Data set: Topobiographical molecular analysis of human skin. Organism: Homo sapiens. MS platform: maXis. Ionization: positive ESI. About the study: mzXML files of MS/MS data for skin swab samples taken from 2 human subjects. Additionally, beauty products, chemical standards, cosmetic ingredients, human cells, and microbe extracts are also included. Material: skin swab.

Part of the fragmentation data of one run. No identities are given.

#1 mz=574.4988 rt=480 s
261.1114; 100 | 571.4886; 70 | 337.1015; 66 | 366.1440; 64 | 554.4628; 59 | 262.1320; 46 | 137.0244; 44 | 221.1184; 44 | 314.1536; 44 | 337.8655; 44 | 156.9386; 41 | 227.1641; 41 | 572.4031; 41 | 161.1411; 39 | 391.2877; 39 | 519.4391; 39 | 555.4767; 39 | 556.4091; 38

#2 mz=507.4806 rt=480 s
133.0864; 100 | 283.1758; 91 | 177.1110; 65 | 313.3071; 39 | 357.3314; 38 | 427.3397; 38 | 284.1765; 29 | 141.1637; 29 | 314.3134; 22 | 134.0891; 21 | 428.3438; 18 | 505.3476; 18 | 225.2573; 17 | 463.4002; 16 | 269.2809; 16 | 178.1156; 15 | 419.3770; 14 | 111.1179; 13

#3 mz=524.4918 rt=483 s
507.4258; 100 | 508.4294; 35 | 283.1777; 16 | 509.4274; 16 | 253.1397; 13 | 522.5965; 12 | 522.4431; 12 | 221.1373; 11 | 133.0845; 11 | 313.3077; 11 | 357.3319; 11 | 177.1098; 10 | 509.4133; 10 | 161.0377; 8 | 522.2166; 8 | 278.2230; 8 | 95.0904; 7 | 149.1007; 7

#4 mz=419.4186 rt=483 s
195.1231; 100 | 133.0861; 50 | 177.1129; 21 | 151.0940; 19 | 313.3079; 10 | 127.1479; 10 | 225.2574; 9 | 117.0908; 7 | 196.1265; 7 | 314.3196; 6 | 183.2124; 5 | 169.2003; 5 | 179.1179; 5 | 135.1031; 5 | 134.0909; 5 | 331.3168; 4 | 107.0687; 4 | 184.8362; 4

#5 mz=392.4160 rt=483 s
151.0967; 100 | 375.3472; 73 | 133.0854; 23 | 376.3491; 22 | 152.1010; 7 | 377.3505; 4 | 313.3085; 4 | 225.2571; 4 | 169.1943; 3 | 127.1462; 3 | 141.1641; 2 | 134.0904; 2 | 107.0703; 2

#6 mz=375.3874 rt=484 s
151.0961; 100 | 133.0863; 32 | 141.1619; 10 | 107.0701; 10 | 313.3066; 9 | 152.1013; 7 | 113.1316; 6 | 169.1936; 6 | 123.1198; 6 | 177.0957; 6 | 117.0564; 6 | 171.1040; 5 | 89.0607; 5 | 127.1520; 5 | 139.1461; 5 | 153.0968; 5 | 105.0341; 5 | 225.2580; 5

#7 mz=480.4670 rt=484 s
463.3987; 100 | 464.4036; 48 | 239.1483; 24 | 133.0859; 19 | 141.1114; 12 | 435.3705; 12 | 419.3671; 10 | 117.0921; 10 | 177.1128; 8 | 173.1558; 7 | 185.1418; 7 | 151.1008; 7 | 465.4071; 6 | 174.1563; 6 | 209.1539; 6 | 225.2594; 6 | 233.1762; 6 | 463.5037; 6

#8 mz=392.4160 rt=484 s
151.0967; 100 | 375.3461; 79 | 376.3484; 19 | 133.0859; 19 | 152.0995; 6 | 313.3077; 6 | 225.2579; 5 | 169.1954; 3 | 377.3492; 3 | 141.1640; 2 | 99.1166; 2 | 155.1802; 2 | 134.0887; 2

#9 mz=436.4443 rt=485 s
419.3718; 100 | 420.3770; 43 | 195.1215; 34 | 133.0856; 10 | 313.3122; 7 | 197.1280; 5 | 177.1120; 5 | 151.0947; 4 | 162.9839; 4 | 133.1078; 3 | 204.1462; 3 | 106.1393; 3 | 375.3435; 3 | 181.0067; 3 | 111.1209; 3 | 112.0913; 3 | 187.1464; 3 | 195.0204; 3

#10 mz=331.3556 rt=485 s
149.0595; 100 | 105.0333; 24 | 107.0708; 23 | 150.0663; 10 | 297.2151; 8 | 141.1633; 7 | 139.9916; 7 | 106.0429; 6 | 149.1323; 6 | 209.1193; 6 | 127.1492; 6 | 148.9065; 5 | 291.1992; 5 | 137.1246; 5 | 207.0971; 5 | 252.0203; 5 | 169.1872; 5 | 221.0712; 5

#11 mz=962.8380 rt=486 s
173.1534; 100 | 115.1109; 54 | 231.1944; 49 | 945.6973; 43 | 289.2385; 41 | 174.1512; 22 | 505.3479; 19 | 946.7043; 17 | 371.1718; 17 | 235.1917; 16 | 290.2464; 16 | 959.6786; 16 | 117.0895; 16 | 280.0633; 15 | 283.1463; 15 | 232.2025; 14 | 311.2494; 14 | 447.3330; 14

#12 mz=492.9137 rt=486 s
484.3475; 100 | 481.8686; 54 | 484.8513; 43 | 173.1545; 37 | 214.1548; 32 | 490.3808; 27 | 482.3720; 26 | 269.7209; 25 | 482.8852; 22 | 117.0936; 17 | 272.1947; 17 | 491.3969; 16 | 490.8876; 14 | 115.1113; 14 | 243.1766; 13 | 427.3011; 13 | 347.2754; 12 | 289.2405; 12

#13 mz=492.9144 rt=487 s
484.3489; 100 | 481.8729; 51 | 173.1527; 49 | 482.3725; 44 | 482.8778; 35 | 484.8510; 35 | 491.3869; 33 | 233.1757; 30 | 214.1514; 26 | 490.3763; 24 | 301.2233; 22 | 115.1096; 20 | 231.1969; 20 | 485.3478; 19 | 490.8831; 18 | 243.1728; 17 | 272.7019; 17 | 298.7390; 16

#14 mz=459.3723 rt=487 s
443.3479; 100 | 427.3629; 78 | 457.3331; 78 | 423.3629; 71 | 183.1020; 66 | 149.0594; 61 | 228.1962; 61 | 139.1038; 59 | 383.3055; 59 | 415.3456; 59 | 109.0618; 54 | 123.1199; 54 | 253.1294; 54 | 301.2599; 54 | 382.6790; 54 | 109.1033; 51 | 283.2267; 51 | 443.2800; 51

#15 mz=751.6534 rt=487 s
117.0919; 100 | 173.1522; 82 | 115.1109; 67 | 749.4113; 57 | 748.5385; 47 | 743.0453; 45 | 749.4895; 43 | 233.1774; 41 | 744.0422; 33 | 749.5894; 32 | 174.1565; 30 | 337.1093; 29 | 671.5129; 29 | 749.5403; 27 | 457.2788; 25 | 165.1665; 24 | 585.4107; 24 | 314.2383; 23

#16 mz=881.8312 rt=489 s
441.3734; 100 | 442.3770; 52 | 443.3917; 14 | 879.6453; 10 | 233.1896; 7 | 337.3067; 6 | 537.3644; 6 | 231.2127; 5 | 235.1629; 5 | 288.2365; 5 | 93.0693; 4 | 121.1005; 4 | 423.3710; 4 | 627.3977; 4 | 165.0924; 4 | 165.1614; 4 | 176.1418; 4 | 263.2471; 4

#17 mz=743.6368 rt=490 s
173.1508; 100 | 327.7593; 73 | 117.0899; 59 | 231.1974; 58 | 233.1733; 57 | 115.1136; 54 | 175.1368; 44 | 505.3472; 43 | 741.5147; 35 | 272.1990; 32 | 298.7381; 32 | 337.1029; 31 | 405.3185; 31 | 249.1447; 29 | 429.2766; 29 | 307.2558; 29 | 560.5087; 29 | 740.4963; 28

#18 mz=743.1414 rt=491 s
173.1530; 100 | 231.1939; 54 | 269.7162; 52 | 115.1114; 40 | 741.5070; 36 | 233.1752; 33 | 414.8207; 32 | 233.1971; 29 | 741.4506; 28 | 117.0899; 28 | 289.2372; 27 | 356.7801; 27 | 473.3784; 25 | 327.7571; 24 | 330.2294; 24 | 359.2545; 24 | 309.2740; 22 | 465.3509; 22

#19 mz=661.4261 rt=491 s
659.4709; 100 | 467.3719; 57 | 541.4059; 37 | 507.4082; 32 | 229.1421; 29 | 351.2488; 25 | 542.4160; 24 | 313.2719; 20 | 227.1260; 19 | 553.7622; 17 | 239.0877; 15 | 643.5287; 15 | 607.4747; 14 | 658.4984; 14 | 109.1039; 14 | 243.1727; 14 | 574.2979; 14 | 151.1397; 13

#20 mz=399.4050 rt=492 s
381.3490; 100 | 159.1165; 22 | 382.3543; 20 | 177.1262; 14 | 147.1178; 13 | 219.2084; 12 | 117.0676; 11 | 109.1012; 10 | 145.1040; 10 | 287.2753; 10 | 397.3889; 10 | 173.1322; 10 | 175.1450; 9 | 227.1790; 9 | 255.2190; 8 | 125.1332; 8 | 397.3431; 8 | 297.2507; 8

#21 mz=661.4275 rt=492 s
541.4049; 100 | 659.4730; 79 | 467.3736; 38 | 313.2713; 37 | 653.9508; 36 | 229.1423; 35 | 421.3401; 26 | 117.0867; 24 | 507.4081; 24 | 421.3865; 23 | 283.1146; 23 | 295.2189; 22 | 369.2610; 22 | 581.4177; 21 | 290.1717; 21 | 405.2985; 21 | 468.3785; 21 | 542.4146; 21

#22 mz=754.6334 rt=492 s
751.5732; 100 | 752.0729; 84 | 752.5746; 46 | 753.0741; 30 | 173.1526; 17 | 231.1938; 8 | 737.6382; 6 | 115.1126; 6 | 743.5729; 6 | 117.0900; 6 | 311.2160; 5 | 743.0485; 5 | 233.1766; 5 | 298.7422; 4 | 174.1597; 4 | 251.1850; 4 | 513.3508; 4 | 744.0581; 4

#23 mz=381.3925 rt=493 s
133.1002; 100 | 159.1176; 90 | 147.1174; 84 | 145.1015; 79 | 233.2254; 68 | 131.0832; 65 | 247.2452; 65 | 117.0719; 58 | 275.2696; 58 | 255.2055; 57 | 130.0766; 56 | 139.1460; 53 | 213.1668; 53 | 261.2610; 53 | 138.1346; 52 | 129.0709; 51 | 105.0666; 47 | 157.0952; 47

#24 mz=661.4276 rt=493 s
541.4120; 100 | 542.4074; 67 | 650.9656; 34 | 109.1012; 31 | 165.1307; 30 | 239.0897; 29 | 243.1246; 29 | 658.4723; 27 | 309.2811; 27 | 313.2861; 23 | 581.3926; 22 | 482.3679; 22 | 467.3735; 20 | 439.3957; 20 | 659.4893; 20 | 119.0819; 19 | 518.8683; 19 | 153.0942; 18

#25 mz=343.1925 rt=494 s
163.0754; 100 | 105.0336; 24 | 164.0795; 16 | 113.0173; 8 | 251.1246; 8 | 199.0308; 7 | 253.0787; 7 | 99.0453; 7 | 247.1577; 7 | 106.0358; 7 | 301.0804; 7 | 135.0417; 6 | 141.1113; 6 | 167.1373; 6 | 341.2527; 6 | 340.3893; 5

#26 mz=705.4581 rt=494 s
365.1339; 100 | 585.4348; 72 | 586.4356; 47 | 705.4570; 32 | 239.0878; 23 | 366.1400; 17 | 142.9368; 15 | 309.1307; 15 | 379.2405; 13 | 541.4078; 13 | 283.1109; 12 | 367.1449; 11 | 703.4839; 11 | 458.3337; 11 | 669.4586; 11 | 232.8663; 10 | 375.2011; 10 | 392.7365; 10

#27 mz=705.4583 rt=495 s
365.1362; 100 | 585.4309; 38 | 366.1384; 21 | 703.5247; 17 | 703.4750; 16 | 604.4517; 14 | 586.4286; 11 | 239.0880; 10 | 337.1024; 10 | 377.3306; 9 | 687.5283; 9 | 142.9423; 9 | 378.3273; 9 | 605.4562; 8 | 604.2350; 8 | 177.0560; 8 | 702.4536; 7 | 207.1377; 7

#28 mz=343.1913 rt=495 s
163.0752; 100 | 105.0339; 64 | 340.4067; 10 | 164.0773; 8 | 161.1361; 8 | 221.1155; 8 | 173.0077; 8 | 309.2357; 7 | 287.0710; 7 | 341.2253; 7 | 341.2969; 7 | 113.0575; 7 | 133.0986; 7 | 165.1997; 7 | 306.3230; 7 | 325.1950; 7 | 106.0336; 6 | 177.1672; 6

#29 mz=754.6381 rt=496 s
752.0734; 100 | 751.5717; 97 | 752.5759; 61 | 753.0786; 25 | 173.1528; 24 | 115.1116; 18 | 117.0920; 10 | 231.1970; 10 | 369.2628; 8 | 233.1730; 7 | 214.1570; 6 | 751.4233; 6 | 743.0628; 6 | 311.2197; 4 | 337.0998; 4 | 175.1300; 4 | 744.0568; 4 | 743.5630; 4

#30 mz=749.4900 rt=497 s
173.1525; 100 | 269.7210; 98 | 115.1105; 59 | 233.1749; 54 | 298.7398; 50 | 117.0909; 45 | 175.1337; 38 | 231.1944; 37 | 743.5590; 36 | 214.1563; 36 | 289.2360; 34 | 327.7580; 33 | 291.2162; 29 | 270.2195; 27 | 629.4509; 27 | 743.0535; 22 | 347.2755; 21 | 744.0707; 21

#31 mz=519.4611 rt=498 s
510.8894; 100 | 511.3936; 46 | 173.1537; 35 | 513.3691; 26 | 231.1956; 21 | 511.8956; 21 | 269.7178; 16 | 513.8724; 15 | 115.1114; 15 | 272.1950; 10 | 233.1752; 9 | 214.1547; 9 | 298.7437; 8 | 301.2110; 8 | 175.1355; 8 | 330.2406; 8 | 270.2247; 8 | 512.3918; 7

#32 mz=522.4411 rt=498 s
510.8893; 100 | 511.3925; 51 | 513.3665; 49 | 519.4030; 40 | 519.9059; 37 | 173.1544; 30 | 115.1124; 27 | 520.4091; 27 | 513.8700; 26 | 243.1767; 15 | 511.8918; 14 | 330.2386; 13 | 233.1768; 12 | 512.3950; 11 | 301.2193; 10 | 514.3633; 10 | 117.0917; 10 | 214.1490; 10

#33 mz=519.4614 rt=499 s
510.8914; 100 | 511.3920; 51 | 173.1543; 45 | 513.3682; 35 | 115.1107; 25 | 511.8963; 24 | 513.8688; 19 | 269.7209; 15 | 231.1949; 14 | 214.1532; 11 | 289.2368; 11 | 272.1945; 10 | 514.3704; 10 | 356.7892; 9 | 512.3946; 8 | 517.3480; 8 | 233.1735; 7 | 234.1774; 7

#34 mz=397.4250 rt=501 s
147.1173; 100 | 243.2095; 100 | 161.1337; 84 | 109.0990; 72 | 203.1756; 63 | 257.2192; 58 | 193.1864; 53 | 195.1191; 46 | 119.0886; 43 | 261.2555; 42 | 149.1306; 41 | 163.1437; 41 | 217.1907; 41 | 381.3231; 41 | 176.9677; 38 | 215.2212; 37 | 253.1767; 36 | 346.2422; 36

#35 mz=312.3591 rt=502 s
149.0581; 100 | 105.0350; 53 | 280.6891; 34 | 153.1384; 33 | 275.2799; 29 | 169.0992; 28 | 209.0042; 28 | 293.2111; 28 | 161.1310; 27 | 193.1589; 24 | 207.1371; 24 | 211.0616; 24 | 113.0955; 23 | 234.1972; 23

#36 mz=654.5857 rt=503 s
337.1044; 100 | 338.1106; 27 | 167.1066; 14 | 141.1176; 12 | 281.1792; 12 | 339.1116; 12 | 467.3625; 11 | 637.5031; 11 | 281.2559; 10 | 278.2164; 9 | 652.5350; 9 | 99.0433; 9 | 189.1462; 9 | 298.7425; 9 | 357.1451; 9 | 144.0863; 8 | 219.1310; 8 | 264.2417; 8

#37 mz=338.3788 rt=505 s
321.3146; 100 | 303.3039; 49 | 322.3172; 31 | 240.2296; 15 | 304.3072; 15 | 95.0856; 15 | 111.1176; 14 | 109.1006; 13 | 163.1498; 13 | 254.2472; 13 | 111.0794; 12 | 149.1316; 12 | 212.2005; 12 | 121.1005; 11 | 282.2786; 11 | 226.2174; 10 | 97.1014; 9 | 114.0907; 9

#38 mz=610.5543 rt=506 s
593.4515; 100 | 135.1179; 85 | 596.5233; 85 | 369.2131; 76 | 340.2912; 74 | 608.4614; 74 | 277.2189; 59 | 96.0525; 57 | 205.1501; 57 | 294.1720; 57 | 591.4657; 57 | 235.1841; 54 | 319.2169; 54 | 295.2028; 52 | 337.1130; 52 | 339.2045; 52 | 352.7733; 52 | 119.0849; 50

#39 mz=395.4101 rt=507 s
145.1002; 100 | 159.1153; 93 | 133.1003; 81 | 255.2104; 62 | 105.0702; 49 | 393.2978; 42 | 131.0854; 39 | 213.1630; 39 | 247.2416; 38 | 147.1171; 36 | 117.0679; 35 | 161.1320; 33 | 275.2715; 33 | 227.1803; 32 | 201.1631; 31 | 125.1317; 31 | 157.0994; 30 | 241.1955; 29

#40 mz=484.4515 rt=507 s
211.1327; 100 | 193.1242; 39 | 133.1001; 26 | 212.1341; 12 | 175.1124; 12 | 105.0697; 10 | 99.0445; 9 | 113.0579; 7 | 107.0857; 7 | 129.0538; 7 | 123.0799; 6 | 119.0893; 6 | 141.1160; 6 | 151.1110; 6 | 481.3539; 6 | 142.0765; 5 | 194.1234; 5 | 101.0594; 4

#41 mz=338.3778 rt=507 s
321.3092; 100 | 191.1759; 73 | 240.2206; 51 | 268.2573; 49 | 322.3244; 49 | 142.1223; 46 | 328.7182; 46 | 128.1036; 42 | 226.2218; 41 | 249.2877; 41 | 297.3006; 41 | 139.1506; 39 | 225.2262; 39 | 267.8315; 39 | 85.8879; 37 | 135.1120; 37 | 112.1186; 36 | 221.2277; 36

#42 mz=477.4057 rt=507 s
443.3852; 100 | 276.2397; 68 | 475.3466; 55 | 275.2393; 52 | 425.3673; 50 | 195.1054; 46 | 223.1690; 46 | 123.1174; 43 | 151.1094; 43 | 188.1485; 43 | 193.0759; 43 | 339.3033; 43 | 127.1094; 41 | 271.1478; 41 | 295.1959; 41 | 436.3745; 41 | 444.3851; 41 | 109.1012; 37

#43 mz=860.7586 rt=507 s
844.6445; 100 | 843.6324; 55 | 149.0253; 53 | 857.5557; 38 | 365.1339; 36 | 857.6270; 36 | 121.1048; 35 | 430.7893; 35 | 249.1465; 33 | 310.1602; 33 | 648.4863; 33 | 137.0593; 32 | 468.2194; 32 | 173.1332; 29 | 227.1281; 29 | 233.1091; 29 | 233.1819; 29 | 282.9488; 29

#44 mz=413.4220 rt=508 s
395.3659; 100 | 411.3608; 42 | 159.1165; 25 | 177.1266; 20 | 301.1399; 17 | 396.3695; 17 | 255.2106; 14 | 117.0685; 13 | 109.0990; 12 | 191.1412; 12 | 147.1174; 12 | 219.1749; 11 | 161.1333; 11 | 297.2603; 11 | 353.3231; 11 | 145.1002; 10 | 247.2381; 9 | 105.0693; 9

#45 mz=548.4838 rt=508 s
539.9109; 100 | 540.4178; 63 | 295.2288; 35 | 173.1563; 32 | 117.0892; 29 | 542.3931; 29 | 542.8915; 27 | 301.2191; 26 | 233.1707; 17 | 269.7150; 16 | 540.9135; 15 | 546.4871; 14 | 298.7350; 13 | 231.1922; 13 | 115.1120; 13 | 301.2908; 12 | 239.2324; 12 | 473.2278; 12

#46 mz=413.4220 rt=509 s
395.3669; 100 | 411.3626; 43 | 396.3710; 26 | 105.0693; 23 | 177.1265; 22 | 255.2114; 21 | 173.1345; 18 | 159.1149; 16 | 221.2247; 15 | 199.1470; 14 | 151.1142; 14 | 145.1010; 14 | 161.1296; 12 | 219.1732; 12 | 353.3158; 12 | 157.0992; 11 | 283.2377; 11 | 107.0815; 11

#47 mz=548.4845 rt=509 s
539.9101; 100 | 540.4115; 62 | 542.8931; 33 | 173.1528; 28 | 542.3898; 28 | 540.9134; 25 | 543.3989; 17 | 117.0899; 16 | 327.7556; 14 | 269.7177; 14 | 295.2271; 12 | 243.1763; 12 | 231.1952; 12 | 298.7357; 11 | 541.4168; 11 | 115.1108; 11 | 405.3291; 9 | 175.1317; 8

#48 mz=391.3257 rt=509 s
149.0234; 100 | 150.0245; 38 | 167.0311; 25 | 105.0690; 17 | 121.0298; 17 | 145.0996; 12 | 151.0296; 11 | 131.0899; 10 | 153.1261; 10 | 199.1458; 10 | 163.0794; 9 | 144.0934; 9 | 97.1057; 8 | 141.1679; 8 | 283.2406; 8 | 377.3183; 8 | 121.1048; 8 | 157.0980; 8

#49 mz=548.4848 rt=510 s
539.9114; 100 | 540.4124; 58 | 173.1532; 34 | 542.3895; 27 | 540.9162; 26 | 115.1121; 18 | 231.1955; 17 | 117.0900; 17 | 542.8924; 17 | 295.2261; 15 | 269.7161; 12 | 289.2354; 11 | 298.7382; 11 | 543.3899; 10 | 243.1743; 10 | 541.4119; 8 | 233.1715; 8 | 327.7598; 8

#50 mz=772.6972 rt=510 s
755.5923; 100 | 337.1027; 79 | 365.1342; 74 | 279.1888; 68 | 311.2212; 68 | 756.5775; 68 | 770.5804; 59 | 174.1524; 55 | 227.1987; 53 | 431.3077; 53 | 153.0597; 51 | 155.1825; 51 | 217.0951; 49 | 163.1121; 47 | 224.1444; 47 | 279.1588; 47 | 309.1999; 47 | 333.1419; 47

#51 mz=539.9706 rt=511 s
173.1534; 100 | 231.1954; 87 | 233.1725; 62 | 269.7194; 59 | 115.1109; 53 | 537.5791; 52 | 536.5718; 50 | 117.0903; 42 | 243.1772; 41 | 356.7838; 37 | 298.7398; 34 | 405.3207; 31 | 327.7608; 29 | 175.1314; 27 | 290.2270; 27 | 505.3788; 26 | 538.4545; 26 | 185.1279; 25

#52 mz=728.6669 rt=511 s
711.5592; 100 | 337.1039; 39 | 712.5619; 38 | 177.1148; 36 | 341.3429; 34 | 133.0827; 28 | 265.1716; 27 | 459.2712; 26 | 713.5706; 25 | 227.1316; 20 | 725.5146; 18 | 149.0981; 16 | 215.1337; 16 | 145.0999; 15 | 445.3374; 15 | 726.5970; 15 | 213.1667; 14 | 265.1342; 14

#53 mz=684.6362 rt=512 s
667.5334; 100 | 341.3424; 36 | 668.5383; 34 | 669.5421; 30 | 177.1087; 21 | 133.0865; 16 | 681.5657; 15 | 338.1048; 15 | 241.1459; 13 | 245.1329; 13 | 309.1996; 13 | 253.2842; 12 | 366.1425; 12 | 415.2473; 12 | 337.0973; 11 | 666.6373; 11 | 339.1012; 11 | 141.1135; 11

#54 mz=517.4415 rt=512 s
515.4305; 100 | 497.3841; 97 | 515.3642; 94 | 146.1100; 91 | 501.4705; 91 | 342.3094; 86 | 157.1254; 80 | 227.2013; 80 | 105.0325; 77 | 144.1077; 77 | 188.1048; 77 | 207.0311; 77 | 261.1385; 77 | 228.2020; 74 | 97.0665; 71 | 111.0411; 71 | 261.1112; 71 | 182.0942; 69

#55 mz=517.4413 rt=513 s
515.3649; 100 | 227.1988; 77 | 261.1461; 51 | 181.1190; 49 | 163.1057; 44 | 313.2661; 42 | 350.2273; 40 | 95.0884; 34 | 105.0360; 34 | 176.0837; 34 | 337.1057; 34 | 123.0424; 32 | 404.8825; 30 | 512.8710; 30 | 177.0921; 29 | 222.1544; 29 | 229.1493; 29 | 231.1763; 29

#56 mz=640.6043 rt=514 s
623.5053; 100 | 624.5109; 42 | 177.1123; 27 | 133.0848; 26 | 341.3416; 24 | 371.2271; 22 | 309.1919; 20 | 313.2747; 17 | 637.5270; 16 | 221.1404; 14 | 342.3431; 14 | 579.4732; 14 | 638.4918; 14 | 637.4428; 13 | 372.2375; 13 | 535.5037; 13 | 623.4082; 12 | 277.2189; 12

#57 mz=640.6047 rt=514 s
623.5060; 100 | 624.5110; 54 | 133.0862; 28 | 371.2263; 19 | 253.2886; 12 | 265.1646; 12 | 177.1118; 11 | 117.0898; 11 | 221.1386; 9 | 385.3699; 9 | 637.5439; 9 | 625.5067; 8 | 341.3434; 8 | 309.1897; 6 | 579.4808; 6 | 169.1924; 5 | 155.1083; 5 | 297.3167; 5

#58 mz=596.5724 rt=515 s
579.4843; 100 | 327.2014; 27 | 580.4861; 27 | 177.1103; 22 | 375.2358; 17 | 581.4861; 16 | 133.0843; 15 | 151.0762; 13 | 406.3602; 12 | 405.3550; 12 | 578.5023; 11 | 127.0758; 10 | 193.0871; 10 | 125.0955; 9 | 159.1182; 9 | 164.1765; 9 | 175.1036; 9 | 191.1441; 9

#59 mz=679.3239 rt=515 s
365.1359; 100 | 337.1049; 37 | 366.1375; 22 | 338.1073; 12 | 367.1400; 7 | 283.2661; 7 | 677.5916; 6 | 151.1104; 5 | 284.2731; 5 | 677.4764; 4 | 147.1116; 4 | 269.7256; 3 | 676.6020; 3 | 676.5092; 3 | 404.3306; 3 | 391.7481; 3 | 218.7447; 3 | 339.1313; 3

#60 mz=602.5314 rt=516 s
365.1361; 100 | 253.2116; 80 | 261.1082; 56 | 283.2968; 49 | 366.1365; 49 | 583.5186; 48 | 600.4557; 48 | 600.5179; 48 | 291.2296; 46 | 249.2219; 41 | 291.1998; 39 | 491.2690; 39 | 255.2241; 38 | 271.1740; 38 | 395.3783; 38 | 588.5228; 38 | 263.1244; 36 | 309.2755; 36

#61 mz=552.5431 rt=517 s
535.4565; 100 | 536.4583; 34 | 283.1739; 18 | 133.0865; 12 | 341.3435; 8 | 195.1217; 5 | 177.1157; 5 | 537.4636; 5 | 214.1549; 4 | 173.1585; 4 | 534.5192; 4 | 301.1768; 3 | 532.4688; 3 | 297.3196; 3 | 538.4817; 3 | 162.8289; 2 | 243.1730; 2 | 277.2154; 2

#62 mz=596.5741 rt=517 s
579.4837; 100 | 580.4836; 49 | 341.3453; 42 | 581.4879; 30 | 133.0828; 18 | 593.3964; 17 | 169.1948; 16 | 221.1409; 15 | 577.4850; 15 | 594.4388; 14 | 131.0853; 14 | 177.1125; 14 | 193.1256; 14 | 272.1964; 14 | 323.2170; 14 | 253.1355; 13 | 283.1684; 13 | 125.0976; 13

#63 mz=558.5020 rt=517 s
556.4547; 100 | 521.4195; 93 | 97.0646; 76 | 211.1395; 68 | 255.2315; 66 | 523.4139; 66 | 175.1351; 61 | 273.2176; 56 | 423.0902; 56 | 524.4128; 56 | 94.0674; 54 | 199.1317; 54 | 277.1989; 54 | 295.1822; 54 | 227.1969; 51 | 286.1855; 51 | 297.1668; 51 | 303.2369; 51

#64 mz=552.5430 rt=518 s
535.4554; 100 | 536.4581; 33 | 283.1749; 24 | 177.1147; 13 | 133.0852; 12 | 537.4630; 8 | 253.2971; 7 | 195.1240; 7 | 385.3671; 6 | 516.4744; 6 | 341.3463; 5 | 521.4189; 5 | 215.1396; 5 | 284.1775; 5 | 113.0596; 4 | 311.2353; 4 | 534.8091; 4 | 117.0950; 4

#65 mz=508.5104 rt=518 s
491.4296; 100 | 492.4313; 28 | 239.1495; 21 | 133.0873; 9 | 177.1109; 8 | 493.4411; 6 | 341.3406; 5 | 447.4042; 4 | 253.2904; 4 | 151.0954; 3 | 221.1363; 3 | 505.3817; 3 | 297.3112; 3 | 119.0828; 3 | 134.0914; 2 | 166.9908; 2 | 240.1429; 2 | 361.7288; 2

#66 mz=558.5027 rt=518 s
556.4575; 100 | 135.1249; 45 | 521.4213; 41 | 299.2408; 38 | 523.4003; 38 | 307.2632; 34 | 521.4686; 34 | 202.1086; 31 | 538.4155; 31 | 93.0693; 30 | 123.1152; 30 | 257.1660; 30 | 397.3680; 30 | 135.8585; 28 | 159.1056; 28 | 173.1044; 28 | 239.1955; 28 | 281.1290; 28

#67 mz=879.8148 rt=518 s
451.3550; 100 | 469.3619; 24 | 452.3520; 23 | 534.3832; 12 | 470.3631; 10 | 533.3728; 8 | 563.4050; 7 | 453.3658; 7 | 877.5668; 7 | 875.6067; 7 | 287.1248; 6 | 344.2325; 6 | 584.3862; 6 | 850.9197; 6 | 201.1684; 6 | 465.3928; 6 | 483.3027; 6 | 365.1455; 6

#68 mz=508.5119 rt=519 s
491.4300; 100 | 492.4330; 49 | 239.1479; 34 | 133.0871; 16 | 177.1106; 12 | 341.3404; 7 | 253.2859; 5 | 385.3698; 5 | 491.5334; 4 | 505.3814; 4 | 183.1691; 4 | 406.8252; 4 | 493.4383; 4 | 181.1244; 4 | 283.2500; 4 | 463.3832; 4 | 213.1581; 4 | 297.3155; 4

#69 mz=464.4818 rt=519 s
447.4041; 100 | 448.4092; 22 | 195.1218; 16 | 133.0832; 12 | 449.4127; 9 | 341.3419; 8 | 177.1130; 7 | 403.3747; 5 | 151.0984; 4 | 255.2642; 3 | 197.2241; 3 | 293.2145; 3 | 311.3019; 3 | 448.4806; 3 | 110.1066; 3 | 141.1089; 3 | 169.1070; 3 | 99.0433; 2

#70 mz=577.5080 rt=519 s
568.9314; 100 | 569.4319; 76 | 227.1999; 45 | 337.1031; 36 | 569.9362; 32 | 117.0892; 28 | 571.4048; 26 | 115.1114; 25 | 575.3917; 21 | 173.1546; 21 | 536.5697; 20 | 365.1368; 19 | 175.1323; 19 | 261.1112; 18 | 309.2041; 16 | 415.3230; 16 | 328.2498; 15 | 289.2356; 15

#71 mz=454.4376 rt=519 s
436.3776; 100 | 437.3815; 37 | 196.1375; 9 | 111.0441; 9 | 452.4819; 8 | 264.2628; 7 | 125.0932; 7 | 179.1026; 6 | 300.1185; 5 | 141.1112; 4 | 150.1274; 4 | 273.0337; 4 | 418.3758; 4 | 105.0717; 4 | 214.1405; 4 | 406.3658; 4 | 438.3773; 4 | 181.1440; 4

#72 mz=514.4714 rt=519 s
177.0874; 100 | 496.3944; 47 | 511.3934; 43 | 365.3530; 36 | 341.7396; 35 | 472.3934; 35 | 178.0946; 33 | 259.1627; 33 | 512.4490; 33 | 494.4241; 32 | 495.4238; 32 | 227.2060; 31 | 267.2332; 31 | 499.4024; 31 | 156.1003; 29 | 167.1142; 29 | 199.1318; 29 | 204.1375; 29

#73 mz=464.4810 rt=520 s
447.4028; 100 | 448.4051; 38 | 195.1223; 31 | 133.0860; 8 | 313.3128; 6 | 449.4078; 6 | 113.1293; 5 | 255.2736; 5 | 462.3420; 5 | 403.3716; 4 | 183.2037; 4 | 151.0956; 4 | 196.1237; 4 | 341.3391; 3 | 107.0795; 3 | 197.2238; 3 | 297.3191; 3 | 191.1012; 2

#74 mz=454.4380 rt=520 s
436.3772; 100 | 437.3806; 36 | 179.1057; 22 | 452.4760; 11 | 421.3691; 11 | 415.3496; 11 | 196.1346; 10 | 111.0447; 10 | 416.3573; 9 | 123.0799; 7 | 138.0901; 7 | 180.1387; 7 | 265.2541; 7 | 147.0778; 7 | 180.1125; 7 | 123.0414; 6 | 107.0898; 6 | 133.0984; 6
